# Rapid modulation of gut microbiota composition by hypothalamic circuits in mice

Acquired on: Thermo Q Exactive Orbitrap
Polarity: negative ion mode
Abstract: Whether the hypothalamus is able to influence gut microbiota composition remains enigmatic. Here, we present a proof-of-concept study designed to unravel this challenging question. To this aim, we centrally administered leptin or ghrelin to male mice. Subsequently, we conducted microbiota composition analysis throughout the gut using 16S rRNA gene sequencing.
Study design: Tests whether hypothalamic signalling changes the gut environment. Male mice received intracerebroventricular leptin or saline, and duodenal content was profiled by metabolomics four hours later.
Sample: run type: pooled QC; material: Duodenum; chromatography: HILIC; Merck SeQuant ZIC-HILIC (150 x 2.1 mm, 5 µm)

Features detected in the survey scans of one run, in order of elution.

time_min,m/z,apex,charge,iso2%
8.63,100.0049,7.2e4,-,-
8.63,137.0256,6.7e4,-,-
8.63,528.2378,6.3e4,-,-
8.63,165.0315,5.9e4,-,-
8.63,94.0053,5.2e4,-,-
8.63,158.9922,4.9e4,-,-
8.63,158.0833,4.6e4,-,-
8.63,118.0524,4.1e4,-,-
8.63,164.0477,3.5e4,-,-
8.69,468.2828,6.4e5,-,-
8.69,294.6015,4.6e5,-,-
8.69,578.2469,4.3e5,-,-
8.69,391.1991,2.1e5,-,-
8.69,354.1262,1.6e5,-,-
8.69,451.2329,1.5e5,-,-
8.69,289.6171,8.5e4,-,-
8.69,140.0365,5.6e4,-,-
8.69,245.9473,5.4e4,-,-
8.69,116.9085,3.7e4,-,-
8.74,423.2018,6.0e5,1,29
8.74,387.2249,5.9e5,1,-
8.74,237.1015,5.8e5,-,-
8.74,496.2732,2.9e5,1,-
8.74,239.0985,1.8e5,-,-
8.74,117.0570,6.8e4,-,-
8.80,343.1991,4.9e5,-,-
8.80,687.5444,3.8e5,-,-
8.80,379.1753,3.6e5,-,-
8.80,124.0165,3.1e5,-,-
8.80,413.2406,2.3e5,-,-
8.80,381.1728,1.1e5,-,-
8.80,500.2728,8.7e4,-,-
8.80,68.9940,4.6e4,-,-
8.80,585.3253,3.6e4,-,-
8.85,358.1985,6.7e5,1,-
8.85,233.0968,4.7e5,-,-
8.85,393.1908,4.6e5,-,-
8.85,211.0021,4.6e5,-,-
8.85,145.0154,3.9e5,-,-
8.85,429.2357,3.7e5,-,-
8.85,245.0071,2.5e5,-,-
8.85,147.0311,2.3e5,-,-
8.85,498.2920,2.0e5,-,-
8.85,340.1109,1.7e5,-,-
8.85,169.0516,1.6e5,-,-
8.85,242.0786,1.5e5,-,-
8.85,395.1882,1.4e5,-,-
8.85,212.9993,1.4e5,-,-
8.85,452.1555,1.3e5,-,-
8.85,187.8618,1.2e5,-,-
8.85,166.0651,9.0e4,-,-
8.85,247.0041,8.5e4,-,-
8.85,390.1704,7.5e4,-,-
8.85,427.1603,7.3e4,-,-
8.85,469.1891,6.4e4,-,-
8.85,226.0128,6.4e4,-,-
8.85,398.1526,5.9e4,-,-
8.85,116.9299,3.8e4,-,-
8.90,227.0779,3.0e5,-,-
8.90,180.0346,2.8e5,-,-
8.90,425.1630,2.6e5,-,-
8.90,266.0880,2.0e5,-,-
8.90,389.1866,1.8e5,-,-
8.90,174.0467,1.5e5,-,-
8.90,228.0106,1.4e5,-,-
8.90,472.2777,1.4e5,-,-
8.90,176.0437,1.3e5,-,-
8.90,304.1337,1.2e5,-,-
8.90,162.8327,1.1e5,-,-
8.90,194.0135,8.8e4,-,-
8.90,435.0664,7.9e4,-,-
8.90,91.0221,6.0e4,-,-
8.90,90.9872,5.2e4,-,-
8.96,415.2201,6.3e5,1,-
8.96,245.9843,4.3e5,-,-
8.96,308.1382,3.7e5,-,-
8.96,192.0346,2.2e5,-,-
8.96,296.9814,2.2e5,-,-
8.96,91.0195,8.9e4,-,-
8.96,473.2617,8.1e4,-,-
8.96,204.0308,6.6e4,-,-
9.01,272.1613,3.8e5,-,-
9.01,80.9726,2.2e5,-,-
9.01,91.0284,2.0e5,-,-
9.01,411.1476,8.7e4,-,-
9.01,334.1441,8.6e4,-,-
9.01,320.1384,5.6e4,-,-
9.01,465.2124,5.2e4,-,-
9.01,174.0418,5.1e4,-,-
9.07,514.2838,5.6e5,1,-
9.07,542.3354,4.2e5,-,-
9.07,431.2513,2.4e5,-,-
9.07,428.2515,2.4e5,-,-
9.07,467.2273,2.4e5,-,-
9.07,464.2280,1.5e5,-,-
9.07,394.1755,9.1e4,-,-
9.07,284.1613,8.9e4,-,-
9.07,324.0725,8.1e4,-,-
9.07,469.2249,8.0e4,-,-
9.12,301.0958,5.3e5,-,-
9.12,384.1367,5.1e5,-,-
9.12,288.9752,3.2e5,-,-
9.12,352.1647,2.4e5,-,-
9.12,386.1337,1.7e5,-,-
9.12,381.2147,1.4e5,-,-
9.12,310.1351,1.4e5,-,-
9.12,350.1097,1.0e5,-,-
9.18,125.9474,5.3e5,-,-
9.18,134.8959,3.8e5,-,-
9.18,209.9348,3.7e5,-,-
9.18,263.0211,2.2e5,-,-
9.23,74.9404,6.3e5,-,-
9.23,303.9795,5.4e5,-,-
9.23,246.9824,5.2e5,-,-
9.23,108.9210,5.1e5,-,-
9.23,106.9239,4.9e5,-,-
9.23,329.4825,4.2e5,-,-
9.23,215.0422,4.2e5,-,-
9.23,356.9831,3.9e5,-,-
9.23,91.9673,3.9e5,-,-
9.23,199.9710,3.7e5,-,-
9.23,330.4812,3.5e5,-,-
9.23,299.9854,3.4e5,-,-
9.23,328.4842,3.4e5,-,-
9.23,354.9859,3.2e5,-,-
9.23,208.9865,2.8e5,-,-
9.23,309.1127,2.8e5,-,-
9.23,305.9766,2.6e5,-,-
9.23,153.8697,2.5e5,-,-
9.23,252.9736,2.0e5,-,-
9.23,110.9181,1.8e5,-,-
9.23,155.8667,1.8e5,-,-
9.23,146.9682,1.5e5,-,-
9.23,176.9536,1.4e5,-,-
9.23,84.9766,1.4e5,-,-
9.23,178.9505,1.4e5,-,-
9.28,462.9889,6.4e5,-,-
9.28,250.9763,5.7e5,-,-
9.28,464.9861,5.4e5,-,-
9.28,460.9917,5.3e5,-,-
9.28,127.9447,3.2e5,-,-
9.28,517.9894,2.4e5,-,-
9.28,409.9856,1.9e5,-,-
9.28,458.9946,1.6e5,-,-
9.28,136.8928,1.2e5,-,-
9.28,745.1736,7.1e4,-,-
9.28,135.8960,5.2e4,-,-
9.28,129.0400,5.1e4,-,-
9.28,125.0021,5.0e4,-,-
9.28,141.9249,3.9e4,-,-
9.34,215.0443,6.7e5,-,-
9.34,80.9728,3.2e5,-,-
9.34,92.9287,2.1e5,-,-
9.34,80.9788,1.6e5,-,-
9.34,94.9259,1.1e5,-,-
9.34,80.9555,9.4e4,-,-
9.39,193.8163,6.8e5,-,-
9.39,71.0139,4.8e5,-,-
9.39,253.8268,3.8e5,-,-
9.39,258.8187,3.3e5,-,-
9.39,317.0645,3.2e5,-,-
9.39,221.8428,2.8e5,-,-
9.39,354.1614,2.8e5,-,-
9.39,207.8374,2.6e5,-,-
9.39,205.8404,2.5e5,-,-
9.39,261.8129,2.5e5,-,-
9.39,287.0075,2.4e5,-,-
9.39,295.1065,2.2e5,-,-
9.39,196.8120,2.0e5,-,-
9.39,200.9555,1.9e5,-,-
9.39,355.1989,1.4e5,-,-
9.39,194.9892,1.4e5,-,-
9.39,125.8740,1.3e5,-,-
9.39,260.8157,1.2e5,-,-
9.39,91.0287,1.2e5,-,-
9.39,172.8434,1.2e5,-,-
9.39,91.9908,9.7e4,-,-
9.39,174.8405,9.6e4,-,-
9.39,399.2254,9.3e4,-,-
9.39,455.1735,9.1e4,-,-
9.39,319.0616,8.9e4,-,-
9.39,244.9855,6.6e4,-,-
9.39,90.9891,5.9e4,-,-
9.39,92.0106,5.5e4,-,-
9.39,202.9526,4.9e4,-,-
9.45,338.1487,5.7e5,-,-
9.45,302.1719,5.5e5,-,-
9.45,209.0672,4.4e5,-,-
9.45,256.8219,4.3e5,-,-
9.45,223.0859,4.2e5,-,-
9.45,432.1923,4.1e5,-,-
9.45,136.8644,3.9e5,-,-
9.45,223.9004,3.7e5,-,-
9.45,258.1092,3.6e5,-,-
9.45,423.2015,3.4e5,-,-
9.45,132.9557,3.2e5,-,-
9.45,211.0020,3.1e5,-,-
9.45,272.0619,2.4e5,-,-
9.45,162.8346,2.2e5,-,-
9.45,314.1718,2.1e5,-,-
9.45,162.8332,1.9e5,-,-
9.45,210.9838,1.8e5,-,-
9.45,169.0516,1.8e5,-,-
9.45,90.9819,1.5e5,-,-
9.45,225.0830,1.5e5,-,-
9.45,453.2120,1.4e5,-,-
9.45,177.9140,1.3e5,-,-
9.45,340.1459,1.3e5,-,-
9.45,222.9033,1.2e5,-,-
9.45,425.1986,1.1e5,-,-
9.45,458.2614,1.1e5,-,-
9.45,133.0095,9.5e4,-,-
9.45,155.8753,9.0e4,-,-
9.45,124.9563,8.1e4,-,-
9.45,350.1488,7.0e4,-,-
9.45,118.9053,6.7e4,-,-
9.45,226.0130,4.6e4,-,-
9.50,375.1705,4.5e5,-,-
9.50,299.0982,3.5e5,-,-
9.50,291.0663,3.4e5,-,-
9.50,91.0273,3.1e5,-,-
9.50,160.8364,1.7e5,-,-
9.50,191.0205,1.6e5,-,-
9.50,361.0908,1.5e5,-,-
9.50,96.9705,9.1e4,-,-
9.50,112.9884,8.4e4,-,-
9.50,91.0225,8.0e4,-,-
9.50,160.8522,7.3e4,-,-
9.50,494.2375,6.8e4,-,-
9.50,160.8978,6.2e4,-,-
9.55,415.2198,2.6e5,-,-
9.55,146.0834,2.0e5,-,-
9.55,541.2981,9.6e4,-,-
9.55,210.9697,9.5e4,-,-
9.55,316.0886,7.9e4,-,-
9.55,138.8613,7.9e4,-,-
9.55,152.9874,6.4e4,-,-
9.55,137.0368,5.9e4,-,-
9.55,131.9580,5.5e4,-,-
9.55,166.0156,4.7e4,-,-
9.61,68.9958,6.2e5,-,-
9.61,316.1515,4.6e5,-,-
9.61,254.0153,4.3e5,-,-
9.61,235.9538,3.9e5,-,-
9.61,178.9782,3.6e5,-,-
9.61,132.9557,3.2e5,-,-
9.61,248.9218,2.7e5,-,-
9.61,209.9347,2.7e5,-,-
9.61,84.9912,2.3e5,-,-
9.61,83.0255,2.2e5,-,-
9.61,344.1830,2.1e5,-,-
9.61,130.9312,2.0e5,-,-
9.61,444.2462,2.0e5,-,-
9.61,133.0102,2.0e5,-,-
9.61,281.0908,1.9e5,-,-
9.61,162.9835,1.8e5,-,-
9.61,414.2363,1.7e5,-,-
9.61,170.8718,1.7e5,-,-
9.61,168.9822,1.6e5,-,-
9.61,154.9997,1.5e5,-,-
9.61,450.2119,1.3e5,-,-
9.61,211.9316,1.2e5,-,-
9.61,347.1397,1.0e5,-,-
9.61,229.0063,9.9e4,-,-
9.61,84.0096,9.7e4,-,-
9.61,486.2564,8.7e4,-,-
9.61,172.8687,8.4e4,-,-
9.61,238.0206,7.7e4,-,-
9.61,100.0048,7.3e4,-,-
9.61,126.0210,7.1e4,-,-
9.61,328.1877,6.9e4,-,-
9.61,236.0048,6.8e4,-,-
9.61,111.0101,6.7e4,-,-
9.61,405.1813,5.7e4,-,-
9.61,118.0061,5.6e4,-,-
9.61,149.9923,5.6e4,-,-
9.61,109.0419,5.3e4,-,-
9.61,140.9817,5.1e4,-,-
9.61,116.0083,4.5e4,-,-
9.61,352.1286,4.3e4,-,-
9.66,385.2092,5.6e5,1,-
9.66,219.8457,3.5e5,-,-
9.66,459.2458,3.3e5,-,-
9.66,403.2203,3.2e5,-,-
9.66,439.1963,2.8e5,-,-
9.66,642.3489,2.5e5,-,-
9.66,290.1178,2.4e5,-,-
9.66,320.1286,1.7e5,-,-
9.66,135.9722,1.6e5,-,-
9.66,245.9473,1.2e5,-,-
9.66,498.2902,9.3e4,-,-
9.66,82.9465,7.4e4,-,-
9.66,107.9951,7.3e4,-,-
9.66,122.9769,6.4e4,-,-
9.66,84.9436,5.8e4,-,-
9.66,126.9063,5.4e4,-,-
9.66,69.0094,4.9e4,-,-
9.72,334.1442,6.2e5,-,-
9.72,357.2145,3.6e5,-,-
9.72,294.1229,2.8e5,-,-
9.72,488.2718,2.1e5,-,-
9.72,66.0097,1.7e5,-,-
9.72,393.1911,1.4e5,-,-
9.72,296.1195,9.3e4,-,-
9.72,141.9868,7.9e4,-,-
9.72,429.2353,7.5e4,-,-
9.72,170.8343,6.4e4,-,-
9.72,516.2661,5.3e4,-,-
9.72,138.0321,4.9e4,-,-
9.77,219.0813,6.0e5,-,-
9.77,253.0961,4.8e5,-,-
9.77,287.0802,2.7e5,-,-
9.77,275.0536,2.6e5,-,-
9.77,512.2680,2.5e5,-,-
9.77,545.2921,2.3e5,-,-
9.77,191.8560,2.2e5,-,-
9.77,463.1862,2.2e5,-,-
9.77,395.1706,1.9e5,-,-
9.77,470.2613,1.8e5,-,-
9.77,368.1598,1.6e5,-,-
9.77,102.9578,1.1e5,-,-
9.77,161.8768,1.1e5,-,-
9.77,90.9934,1.1e5,-,-
9.77,185.8664,9.7e4,-,-
9.77,134.9512,6.3e4,-,-
9.77,116.9085,5.8e4,-,-
9.82,278.1143,6.5e5,-,-
9.82,330.1670,5.3e5,1,-
9.82,90.9809,3.6e5,-,-
9.82,292.1299,3.1e5,-,-
9.82,341.1832,2.2e5,-,-
9.82,387.1884,1.8e5,-,-
9.82,456.2461,1.6e5,-,-
9.82,474.2565,1.3e5,-,-
9.82,313.0529,1.2e5,-,-
9.82,187.9360,6.2e4,-,-
9.82,90.9858,6.1e4,-,-
9.82,529.2977,5.2e4,-,-
9.88,87.0094,5.6e5,-,-
9.88,131.0362,5.3e5,-,-
9.88,149.0465,5.3e5,-,-
9.88,293.0487,3.6e5,-,-
9.88,445.2299,1.4e5,-,-
9.88,85.0299,1.3e5,-,-
9.88,125.0257,1.0e5,-,-
9.88,285.0829,1.0e5,-,-
9.88,428.2515,8.2e4,-,-
9.88,106.0238,5.8e4,-,-
9.88,462.2027,4.8e4,-,-
9.93,332.1826,4.2e5,-,-
9.93,324.1333,3.8e5,-,-
9.93,401.2047,3.6e5,-,-
9.93,394.1620,2.0e5,-,-
9.93,248.0540,1.7e5,-,-
9.93,73.0296,1.7e5,-,-
9.93,417.2357,1.7e5,-,-
9.93,358.1176,1.6e5,-,-
9.93,412.2203,1.4e5,-,-
9.93,72.9932,1.1e5,-,-
9.93,63.9925,8.2e4,-,-
9.93,159.0674,8.0e4,-,-
9.93,129.9376,8.0e4,-,-
9.93,80.9557,7.8e4,-,-
9.93,125.0006,7.5e4,-,-
9.93,144.0677,7.2e4,-,-
9.93,165.0203,6.5e4,-,-
9.93,161.0103,6.1e4,-,-
9.93,121.0055,5.7e4,-,-
9.93,342.1676,5.5e4,-,-
9.98,329.1831,5.1e5,-,-
9.98,386.2045,5.0e5,-,-
9.98,365.1595,3.0e5,-,-
9.98,359.1938,2.1e5,1,-
9.98,146.0470,2.0e5,-,-
9.98,126.0321,1.4e5,-,-
9.98,163.0412,1.4e5,-,-
9.98,391.1657,1.3e5,-,-
9.98,103.0047,1.2e5,-,-
9.98,277.0509,1.1e5,-,-
9.98,190.0552,9.5e4,-,-
9.98,172.0989,8.7e4,-,-
9.98,427.1427,8.2e4,-,-
9.98,187.0732,6.6e4,-,-
9.98,223.0464,6.6e4,-,-
9.98,173.0829,6.0e4,-,-
9.98,127.0050,5.8e4,-,-
10.04,179.0681,1.6e5,-,-
10.04,317.0102,1.2e5,-,-
10.04,187.0984,9.5e4,-,-
10.04,310.9318,7.0e4,-,-
10.09,249.0914,4.2e5,-,-
10.09,296.9814,4.1e5,-,-
10.09,409.1859,3.3e5,-,-
10.09,390.8703,2.8e5,1,-
10.09,190.9293,2.1e5,-,-
10.09,182.0467,2.0e5,-,-
10.09,346.1622,1.3e5,-,-
10.09,360.1780,1.3e5,-,-
10.09,88.9886,1.2e5,-,-
10.09,471.2574,1.1e5,-,-
